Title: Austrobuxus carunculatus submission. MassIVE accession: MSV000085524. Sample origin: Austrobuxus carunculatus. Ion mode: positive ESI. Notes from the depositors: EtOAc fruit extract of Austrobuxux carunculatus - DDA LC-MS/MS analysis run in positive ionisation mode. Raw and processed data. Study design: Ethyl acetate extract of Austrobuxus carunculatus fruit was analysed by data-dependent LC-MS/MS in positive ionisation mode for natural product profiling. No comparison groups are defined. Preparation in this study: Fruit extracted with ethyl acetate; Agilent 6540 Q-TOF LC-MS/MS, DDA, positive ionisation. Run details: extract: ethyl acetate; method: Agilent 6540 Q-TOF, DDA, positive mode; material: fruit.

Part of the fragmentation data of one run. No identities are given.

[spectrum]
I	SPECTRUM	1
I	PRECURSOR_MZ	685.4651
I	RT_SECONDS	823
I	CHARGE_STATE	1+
m/z,RA
72.0890,4
85.9987,4
138.0288,5
203.1425,3
231.1017,3
261.2218,3
319.2284,3
323.1468,5
375.1768,3
389.2327,4
407.2423,5
429.2625,4
445.2529,4
447.2729,7
487.3000,4
505.3104,3
517.3462,4
557.3450,28
557.3840,9
558.3889,3
559.3583,20
573.3765,12
585.4168,4
597.3779,12
599.3906,7
639.4243,7
667.4529,4
685.4661,100

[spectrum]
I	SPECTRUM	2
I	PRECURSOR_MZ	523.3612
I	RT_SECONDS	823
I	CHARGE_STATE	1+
m/z,RA
67.0539,12
211.0970,20
243.0940,3
295.1976,6
323.1900,6
335.2524,3
335.2886,1
421.2287,5
455.3543,1
464.3054,5
483.5576,2
523.3612,100

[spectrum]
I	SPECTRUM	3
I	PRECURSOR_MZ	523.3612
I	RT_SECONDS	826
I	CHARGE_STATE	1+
m/z,RA
141.1258,35
141.1826,1
150.1015,21
151.1145,35
151.1514,2
211.0939,2
276.9393,6
407.2024,15
421.2326,28
421.2879,19
483.3885,7
523.3582,100

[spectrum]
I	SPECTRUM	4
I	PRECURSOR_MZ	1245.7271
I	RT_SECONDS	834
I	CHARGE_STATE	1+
m/z,RA
627.3507,94
628.3531,13
641.3666,100
642.3697,18

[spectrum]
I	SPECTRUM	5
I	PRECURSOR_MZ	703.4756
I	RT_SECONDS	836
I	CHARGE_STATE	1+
m/z,RA
138.0278,19
211.0563,29
247.1295,35
303.1584,34
307.1512,16
317.2084,26
321.1667,21
335.2196,36
351.1768,19
362.1690,20
365.1936,21
375.1781,42
389.1936,20
391.2451,31
393.2256,18
445.2550,20
458.3017,23
459.2706,17
463.2668,53
475.2641,25
485.2868,17
499.3026,26
503.2999,23
519.3284,18
527.2984,68
597.3770,27
615.3876,60
703.4756,100

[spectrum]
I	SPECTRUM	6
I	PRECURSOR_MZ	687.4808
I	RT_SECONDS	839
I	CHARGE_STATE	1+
m/z,RA
81.0701,2
198.0491,2
223.1338,2
263.1630,2
319.2230,5
321.1676,5
322.1748,4
335.2198,6
337.2746,2
351.2130,13
375.2509,5
389.2264,2
391.2461,3
407.2378,4
445.2896,2
447.2730,6
448.2718,2
449.2889,2
475.3025,3
485.2855,2
503.3317,4
529.3501,2
557.3819,5
558.3854,5
575.3909,3
599.3926,26
669.4673,6
687.4811,100

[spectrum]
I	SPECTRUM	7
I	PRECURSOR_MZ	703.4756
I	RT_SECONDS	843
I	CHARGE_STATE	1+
m/z,RA
138.0283,22
207.0980,24
263.1238,26
317.2079,10
319.1546,9
319.2258,9
335.1446,17
349.1594,12
362.1667,11
373.2303,9
391.2063,19
407.2378,10
417.2217,13
423.2382,14
435.2336,25
445.2577,14
446.2632,20
457.2548,12
461.2492,14
463.2672,78
487.2669,100
488.2706,11
503.2991,15
557.3461,26
573.3347,13
575.3558,43
657.4325,16
703.4770,57

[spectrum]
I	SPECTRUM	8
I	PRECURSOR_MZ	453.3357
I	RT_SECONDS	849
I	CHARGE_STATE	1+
m/z,RA
57.0699,24
145.0956,2
347.8200,1
352.1874,3
453.3329,100

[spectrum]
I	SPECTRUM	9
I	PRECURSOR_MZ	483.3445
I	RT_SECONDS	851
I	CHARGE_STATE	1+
m/z,RA
67.0552,65
95.0849,63
230.0314,11
250.8131,21
291.1898,76
465.3381,100
465.9258,11

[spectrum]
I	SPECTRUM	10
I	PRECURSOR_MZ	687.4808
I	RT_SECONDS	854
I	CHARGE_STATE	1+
m/z,RA
151.0372,2
152.0437,2
175.0365,2
235.0941,2
263.1257,2
317.2087,2
319.1501,2
335.1435,2
337.2326,2
351.2119,9
375.2120,3
375.2402,2
420.2763,2
447.2322,2
447.2728,2
505.2794,2
515.3328,2
517.3463,2
531.3695,2
547.3559,2
557.3428,7
558.3505,3
559.3593,38
560.3592,3
561.3746,3
599.3896,2
669.4625,6
687.4813,100

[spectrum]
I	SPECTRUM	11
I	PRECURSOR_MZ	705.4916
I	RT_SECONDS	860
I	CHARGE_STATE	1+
m/z,RA
79.0156,31
138.0280,28
139.0352,60
211.0585,29
223.1307,44
239.1252,20
253.1064,19
267.1209,34
279.1562,19
293.1342,20
303.1576,19
311.1473,24
319.2227,26
335.2201,20
338.1702,26
351.1784,52
403.2417,22
418.2675,20
445.2530,19
446.2632,23
463.2654,60
475.2673,32
491.3008,24
504.3792,25
577.3740,24
599.3922,30
617.4017,100
705.4917,45

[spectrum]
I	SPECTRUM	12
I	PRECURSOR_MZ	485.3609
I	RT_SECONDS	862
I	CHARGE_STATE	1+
m/z,RA
67.0536,77
103.0534,14
203.1434,4
221.2278,37
467.3478,100
468.5717,7

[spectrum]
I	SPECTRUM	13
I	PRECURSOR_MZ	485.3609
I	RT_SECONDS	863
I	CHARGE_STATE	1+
m/z,RA
71.0856,100
90.8634,12
121.1030,43
124.1188,47
175.1532,10
224.0706,3
376.2399,17
450.3443,5
467.3469,77
485.3618,67

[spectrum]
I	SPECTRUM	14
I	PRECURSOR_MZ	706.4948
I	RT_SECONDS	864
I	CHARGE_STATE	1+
m/z,RA
138.0293,16
139.0350,16
207.1028,22
212.0599,13
223.1313,20
263.1241,17
293.1365,23
295.1514,24
312.1513,13
335.1456,17
351.1779,31
362.1713,14
391.2444,13
423.2336,19
445.2578,17
446.2629,23
463.2657,65
464.2721,100
476.2695,31
487.2627,34
488.2681,65
558.3475,36
575.3497,17
576.3597,49
578.3696,21
600.3947,22
618.4044,88
706.4934,38

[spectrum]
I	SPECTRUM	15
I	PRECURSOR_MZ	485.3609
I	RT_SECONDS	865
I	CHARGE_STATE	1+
m/z,RA
95.0845,100
255.0497,9
317.7345,16
467.3473,10

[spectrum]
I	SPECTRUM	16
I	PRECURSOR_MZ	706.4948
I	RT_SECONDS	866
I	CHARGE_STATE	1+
m/z,RA
207.0996,7
211.0583,12
253.1064,8
263.1246,23
264.1290,9
267.1201,9
322.1358,9
391.2450,9
406.2641,10
423.2344,13
424.2361,11
435.2354,24
436.2377,16
463.2665,48
464.2702,100
476.2648,14
487.2669,32
488.2705,44
546.3862,7
557.3432,14
558.3478,25
560.3636,24
576.3594,48
577.3655,10
578.3735,26
600.3967,16
618.4053,27
706.4904,22

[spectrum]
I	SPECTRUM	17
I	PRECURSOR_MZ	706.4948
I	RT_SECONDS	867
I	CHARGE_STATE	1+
m/z,RA
211.0576,30
279.1180,17
295.1518,18
335.1462,29
336.1512,19
337.2006,27
363.1750,14
378.1910,13
391.2082,28
406.2298,20
407.2317,17
424.2383,25
435.2366,27
436.2387,26
447.2723,13
462.2538,18
463.2657,56
464.2695,68
476.2712,16
487.2691,35
488.2681,69
558.3493,54
560.3637,24
576.3606,100
577.3684,20
578.3773,44
618.4047,30
706.4958,36

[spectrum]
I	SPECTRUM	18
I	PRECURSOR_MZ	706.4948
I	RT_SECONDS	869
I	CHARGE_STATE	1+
m/z,RA
198.0480,16
255.1734,16
311.1477,32
404.2443,15
405.2227,19
423.2311,24
424.2376,30
427.1083,20
436.2351,16
447.2338,36
447.2647,15
448.2393,100
463.2643,21
464.2722,35
487.2613,22
520.3682,13
558.3423,20
559.3576,22
560.3632,23
576.3594,27
577.3746,15
578.3746,28
599.4246,16
618.3864,19
646.4703,44
671.4850,16
688.4891,13
706.4931,88

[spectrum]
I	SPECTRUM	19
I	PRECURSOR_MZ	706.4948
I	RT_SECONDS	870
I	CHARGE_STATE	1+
m/z,RA
207.0981,4
263.1249,4
279.1176,8
281.1350,5
311.1450,9
335.1457,5
373.2332,5
377.1931,9
394.2602,5
396.2458,8
424.2417,5
435.2380,5
447.2355,58
448.2386,100
466.2452,5
488.2705,5
545.3411,6
559.3582,10
560.3618,22
564.3495,5
576.3572,7
577.3736,7
577.4084,5
578.3744,27
618.4042,6
619.4161,8
646.4748,22
706.4958,78

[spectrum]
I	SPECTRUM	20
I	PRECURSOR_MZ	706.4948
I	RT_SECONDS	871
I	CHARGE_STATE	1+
m/z,RA
96.0189,5
207.0983,7
264.1268,4
265.1028,4
265.1317,4
293.2064,5
333.2013,4
368.2482,5
377.1913,4
378.1994,3
389.2300,3
420.2427,4
431.2390,3
447.2351,69
448.2386,100
449.2430,7
453.2380,3
463.2658,6
504.3757,4
545.3770,5
559.3563,9
560.3643,12
576.3481,7
577.3700,5
578.3736,37
646.4753,14
647.4772,5
706.4952,54

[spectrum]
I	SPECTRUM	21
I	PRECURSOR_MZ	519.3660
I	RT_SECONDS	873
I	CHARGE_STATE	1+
m/z,RA
147.0785,11
207.0977,12
209.1363,1
314.3454,2
519.3657,100

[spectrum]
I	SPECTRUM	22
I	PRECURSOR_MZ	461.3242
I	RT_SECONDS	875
m/z,RA
81.0719,58
81.0947,4
107.0853,7
116.1159,9
191.8474,4
387.2886,100
461.3239,13

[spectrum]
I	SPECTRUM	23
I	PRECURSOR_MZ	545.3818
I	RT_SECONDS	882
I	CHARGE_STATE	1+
m/z,RA
67.0557,4
109.0619,4
135.1175,6
166.0579,16
166.1063,1
189.1260,25
215.1035,3
233.1120,7
289.1385,9
328.0297,1
415.2408,2
545.3820,100

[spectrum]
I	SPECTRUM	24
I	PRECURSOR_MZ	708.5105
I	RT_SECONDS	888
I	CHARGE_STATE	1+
m/z,RA
207.0985,11
253.1037,13
263.1244,18
264.1256,17
267.1187,16
279.1197,12
294.1443,11
295.1518,15
296.1546,14
322.1389,19
349.1591,13
375.2511,14
379.2404,10
405.2289,13
406.2303,31
407.2737,11
423.2362,80
424.2381,61
435.2367,24
436.2405,26
436.2756,16
504.3804,11
505.3831,22
559.3618,11
560.3641,47
577.3690,37
578.3729,100
708.5071,49

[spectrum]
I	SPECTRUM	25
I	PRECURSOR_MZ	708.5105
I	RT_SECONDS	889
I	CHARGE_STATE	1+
m/z,RA
198.0504,11
207.0984,16
208.1032,10
211.0578,17
224.1346,9
295.1496,13
322.1382,11
323.1448,10
335.1481,11
336.1487,14
378.2405,14
379.2408,8
405.2225,23
406.2304,23
406.2615,10
407.2350,13
423.2354,36
424.2397,67
435.2360,18
436.2375,36
436.2773,8
480.3019,8
505.3818,34
559.3586,14
560.3646,62
577.3695,17
578.3734,100
708.5085,18

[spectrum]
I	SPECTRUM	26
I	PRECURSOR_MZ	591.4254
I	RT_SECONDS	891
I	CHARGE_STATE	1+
m/z,RA
81.0720,9
110.0315,10
138.0281,20
139.0378,16
151.0377,19
211.0567,21
212.0593,7
223.1687,14
235.1301,17
247.1288,12
267.1189,11
279.1937,14
317.1693,11
335.1810,22
335.2203,40
351.2133,90
365.2296,16
375.1787,15
407.2731,8
451.3053,20
462.3345,13
475.3392,10
503.3351,100
504.3438,14
523.2617,15
537.3757,11
573.3845,7
591.4201,13

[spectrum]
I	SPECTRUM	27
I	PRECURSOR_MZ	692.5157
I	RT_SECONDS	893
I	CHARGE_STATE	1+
m/z,RA
79.0153,3
138.0285,11
139.0350,8
198.0505,6
211.0581,11
223.1293,4
253.1046,4
281.1338,5
282.1415,4
295.1497,5
296.1536,4
321.2402,7
324.1507,7
353.2300,3
407.2383,3
436.2783,4
437.2826,7
449.2875,9
450.2905,21
464.3049,5
492.3348,3
519.3683,3
520.3688,7
550.3793,7
561.3774,4
562.3801,27
674.5024,17
692.5157,100

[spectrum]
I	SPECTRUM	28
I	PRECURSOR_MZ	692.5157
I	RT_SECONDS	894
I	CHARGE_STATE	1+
m/z,RA
139.0341,2
198.0486,3
211.0563,2
378.2711,2
394.2651,2
449.2865,6
450.2880,7
492.3357,2
520.3653,3
550.3800,3
561.3759,29
562.3795,100
563.3839,7
674.5051,13
692.5155,45

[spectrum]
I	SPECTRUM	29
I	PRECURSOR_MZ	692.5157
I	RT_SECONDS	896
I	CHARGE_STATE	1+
m/z,RA
377.2650,2
450.2908,3
550.3785,2
561.3757,25
562.3801,100
563.3831,5
674.5051,8
692.5150,19

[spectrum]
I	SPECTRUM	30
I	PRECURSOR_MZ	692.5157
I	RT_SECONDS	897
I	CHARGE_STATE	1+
m/z,RA
561.3756,21
562.3796,100
563.3845,4
674.5054,8
692.5157,11

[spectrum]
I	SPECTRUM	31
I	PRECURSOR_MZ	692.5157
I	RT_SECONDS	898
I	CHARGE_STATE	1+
m/z,RA
95.0106,2
138.0289,6
354.2308,2
410.2564,2
492.3369,2
518.3111,2
532.3670,2
544.3693,2
545.3720,2
549.3995,2
550.3768,5
561.3760,26
562.3797,100
563.3863,2
674.5037,9
692.5179,19

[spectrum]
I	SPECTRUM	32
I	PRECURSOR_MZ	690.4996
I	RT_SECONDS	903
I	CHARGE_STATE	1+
m/z,RA
319.2258,3
320.2287,2
559.3600,23
560.3638,100
561.3699,4
672.4902,10
690.5002,9

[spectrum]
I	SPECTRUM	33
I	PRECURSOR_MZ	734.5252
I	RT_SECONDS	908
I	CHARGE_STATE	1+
m/z,RA
90.9761,3
123.0421,2
236.1311,2
335.2168,2
377.2038,2
380.3352,2
392.2462,2
395.2394,2
396.2472,3
457.2933,2
478.2811,2
533.3775,6
534.3875,8
560.4014,2
573.4105,6
574.4162,29
575.4156,2
606.3789,1
667.5098,2
674.5048,69
675.5139,9
734.5256,100

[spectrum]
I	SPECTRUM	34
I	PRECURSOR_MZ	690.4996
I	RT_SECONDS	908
m/z,RA
90.9765,10
107.0472,9
236.1356,8
352.2207,9
362.2722,7
362.3168,7
392.2685,7
409.2531,6
433.2952,6
434.2611,10
434.2798,6
475.3006,8
490.3502,7
517.3862,14
518.3564,10
534.3448,8
545.3783,29
546.3856,100
547.3613,6
547.3868,8
559.3615,17
560.3661,25
560.3951,13
561.4079,14
562.4199,6
630.4755,12
672.4918,21
690.5016,37

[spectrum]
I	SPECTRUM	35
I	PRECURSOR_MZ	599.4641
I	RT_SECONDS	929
m/z,RA
93.0298,13
95.0853,3
97.1005,9
118.0698,4
137.0945,11
163.0729,13
234.1971,5
235.1279,14
275.1630,4
301.2122,5
315.1906,20
317.2088,7
319.2245,99
320.2273,8
321.2382,46
321.8330,5
323.7174,6
343.1478,8
343.1861,5
343.2250,31
371.2122,12
440.3500,4
457.4559,2
486.2873,3
511.3739,8
588.0608,6
596.8168,3
599.4641,100

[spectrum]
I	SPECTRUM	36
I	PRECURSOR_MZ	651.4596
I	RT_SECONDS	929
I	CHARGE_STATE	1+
m/z,RA
105.0705,2
129.9852,1
149.1310,1
197.1194,1
239.0881,1
244.2133,1
261.1432,1
269.1116,2
295.2275,1
309.1835,3
311.2226,1
315.1839,1
316.8129,1
317.2077,13
319.2267,1
357.2417,1
369.2559,1
373.2305,2
395.2458,1
396.2751,1
433.3027,1
450.3683,1
451.2984,1
577.3837,1
593.3696,1
651.4597,100

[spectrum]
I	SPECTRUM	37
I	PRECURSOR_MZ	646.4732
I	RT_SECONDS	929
m/z,RA
121.1097,20
139.0368,9
155.0285,22
183.1375,13
199.0520,14
225.0711,9
261.1101,18
262.1528,9
264.1220,15
268.1264,10
295.1524,9
305.9750,13
334.2406,9
335.1823,13
350.2333,14
391.2413,19
405.2619,31
406.2578,12
444.2354,9
450.2633,9
460.3109,13
462.3244,19
476.3383,9
544.3683,100
546.3808,14
558.3835,54
579.4142,10
646.4751,76

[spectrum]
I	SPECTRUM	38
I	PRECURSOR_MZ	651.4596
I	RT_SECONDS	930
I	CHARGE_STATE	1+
m/z,RA
93.0715,1
109.1008,1
121.1006,1
142.0856,1
160.1481,1
179.1422,1
202.0962,2
263.2359,2
315.1931,2
317.2076,20
318.2112,1
319.2218,1
323.2429,3
351.4189,1
371.2190,2
373.2367,5
373.9063,1
377.2037,1
409.2685,4
413.3030,3
423.2499,1
533.3975,2
589.5015,1
606.4090,1
651.4584,100

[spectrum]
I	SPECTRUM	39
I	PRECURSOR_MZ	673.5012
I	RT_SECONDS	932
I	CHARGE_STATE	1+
m/z,RA
95.0865,4
118.0339,1
139.0315,1
184.1192,1
237.1107,1
296.1542,1
319.1790,1
319.2228,3
321.2380,1
335.2137,2
337.2364,6
337.2743,2
338.2395,1
377.2650,2
393.2605,1
403.2407,1
415.3198,2
433.2835,3
472.3065,1
501.3628,1
517.3495,12
542.3921,1
566.3805,1
585.4073,2
627.4615,2
628.4653,2
655.4848,2
673.5015,100

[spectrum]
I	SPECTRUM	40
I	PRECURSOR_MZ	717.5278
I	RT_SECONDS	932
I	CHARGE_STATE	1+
m/z,RA
119.0469,1
123.1180,2
139.1134,2
205.1180,1
207.0981,2
257.1463,2
284.2581,2
300.0988,1
321.2407,3
343.2216,1
375.2461,1
379.2827,4
393.2604,1
419.2771,12
437.2708,1
439.3063,1
577.3699,1
587.3895,3
587.5043,1
599.3833,1
625.4432,2
643.4521,1
649.5027,1
650.5090,1
653.6486,1
657.5049,22
658.5059,2
717.5283,100

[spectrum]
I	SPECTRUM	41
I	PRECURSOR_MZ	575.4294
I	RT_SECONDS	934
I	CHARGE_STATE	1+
m/z,RA
57.0689,17
148.1108,8
257.2114,8
259.2049,10
273.1447,8
277.1601,3
319.1850,10
319.2245,55
319.2963,6
320.2530,5
324.2793,3
375.2440,7
376.0984,2
478.3598,8
548.2388,2
572.3984,3
575.4330,100

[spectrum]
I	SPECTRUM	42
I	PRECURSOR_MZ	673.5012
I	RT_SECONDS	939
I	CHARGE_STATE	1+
m/z,RA
83.0845,1
99.0822,1
119.0834,1
152.0418,1
195.0992,2
208.1023,1
211.0599,1
271.1707,1
279.2320,1
311.1589,1
319.2222,1
333.2079,1
335.2207,12
339.2881,2
364.1788,1
391.2447,2
393.2617,1
396.2516,1
399.1981,1
445.2897,1
490.3598,1
533.3847,1
543.3660,1
544.3698,2
545.3745,13
547.3994,1
559.3948,3
673.5025,100

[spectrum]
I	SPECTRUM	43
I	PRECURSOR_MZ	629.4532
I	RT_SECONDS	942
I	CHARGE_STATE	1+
m/z,RA
69.0694,2
97.0627,4
97.1009,12
107.0846,18
173.1282,2
231.1758,5
277.1817,2
278.2219,6
293.2068,4
317.1724,100
319.2240,33
321.9075,2
331.2208,4
344.2317,4
346.9980,3
359.2145,2
363.1400,5
373.1967,36
375.1743,6
375.2537,3
451.3259,7
493.3546,2
517.3451,17
517.3884,3
571.5723,4
585.4683,6

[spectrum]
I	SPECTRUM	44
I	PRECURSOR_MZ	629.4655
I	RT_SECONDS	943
m/z,RA
81.0688,4
105.0679,8
123.1168,9
207.1374,11
209.1133,9
211.0542,14
231.0979,12
267.9992,5
293.2081,17
311.2578,17
313.2708,8
317.1733,100
318.1746,8
318.2115,8
319.2228,38
349.1954,5
373.1884,7
373.2358,21
374.1992,12
375.2513,31
461.3601,6
517.3449,21
519.4007,18
585.4080,10

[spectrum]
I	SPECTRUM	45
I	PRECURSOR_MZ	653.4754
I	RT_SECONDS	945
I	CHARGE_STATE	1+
m/z,RA
93.0687,1
95.0481,1
111.0794,1
121.1012,1
159.0750,1
161.1333,1
299.1634,1
301.1736,1
317.2085,4
319.2248,11
373.2366,3
374.2419,1
375.2532,2
397.2366,1
435.3044,1
483.2607,1
653.4760,100

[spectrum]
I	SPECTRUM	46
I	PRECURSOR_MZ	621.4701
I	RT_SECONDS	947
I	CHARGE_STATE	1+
m/z,RA
71.0857,23
81.0672,15
95.0086,16
110.0323,13
138.0289,77
139.0371,51
151.0334,16
153.0494,30
185.0945,14
198.0483,16
211.0579,100
223.1303,12
253.1040,69
281.1349,16
291.1510,14
295.1505,16
307.2261,16
309.1688,19
313.2754,13
341.1969,12
379.2437,90
407.2762,25
421.2530,12
479.3288,13
491.3329,13
505.3331,21
547.3933,12
603.4607,23

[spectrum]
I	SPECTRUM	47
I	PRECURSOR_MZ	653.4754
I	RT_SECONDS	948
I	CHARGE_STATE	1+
m/z,RA
55.0551,1
93.0683,1
123.1152,1
317.2087,19
318.2121,2
319.2228,2
351.2568,1
371.2128,1
373.2337,7
375.2501,1
396.2250,1
539.3556,1
555.4025,1
653.4751,100

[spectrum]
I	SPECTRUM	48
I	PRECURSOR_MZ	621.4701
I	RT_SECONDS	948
m/z,RA
79.0152,15
79.0547,14
139.0373,18
151.0372,18
207.0980,8
211.0560,24
223.1303,15
251.1977,9
295.1497,11
306.2565,10
307.2231,12
311.1219,6
323.1830,9
323.2184,10
341.2057,14
365.2076,8
379.2435,16
393.2586,18
435.3070,6
449.3213,17
460.2282,7
477.3166,8
491.3335,100
492.3378,8
493.3434,12
519.3687,23
603.4625,6
621.4667,17

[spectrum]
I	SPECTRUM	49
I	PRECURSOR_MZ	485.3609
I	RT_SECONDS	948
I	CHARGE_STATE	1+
m/z,RA
79.0541,25
88.0750,27
485.3590,100

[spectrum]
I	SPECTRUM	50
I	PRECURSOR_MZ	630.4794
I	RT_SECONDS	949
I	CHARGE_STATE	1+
m/z,RA
115.0772,4
151.0717,2
198.0492,6
232.1384,2
314.2715,4
317.2090,10
318.2144,10
320.2115,2
331.0748,1
335.2542,5
352.1421,2
374.2423,1
404.4012,2
467.3473,1
474.3235,1
503.3500,3
521.5778,1
542.3928,2
545.4439,2
576.9147,1
585.4532,1
626.4251,1
626.6450,2
630.4866,100

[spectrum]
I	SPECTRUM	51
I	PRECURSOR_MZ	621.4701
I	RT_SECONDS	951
m/z,RA
95.0869,3
96.0880,4
137.1322,3
179.0676,4
195.0600,3
205.1189,5
207.0992,4
225.1078,5
263.1223,13
279.1179,7
279.2304,5
309.2048,3
335.1440,4
335.2579,4
336.1462,3
339.1891,5
349.1583,6
379.2479,7
391.2122,4
401.2273,4
407.2725,3
450.3225,3
491.2908,3
491.3344,100
492.3437,7
519.3648,72
520.3685,6
603.4573,3
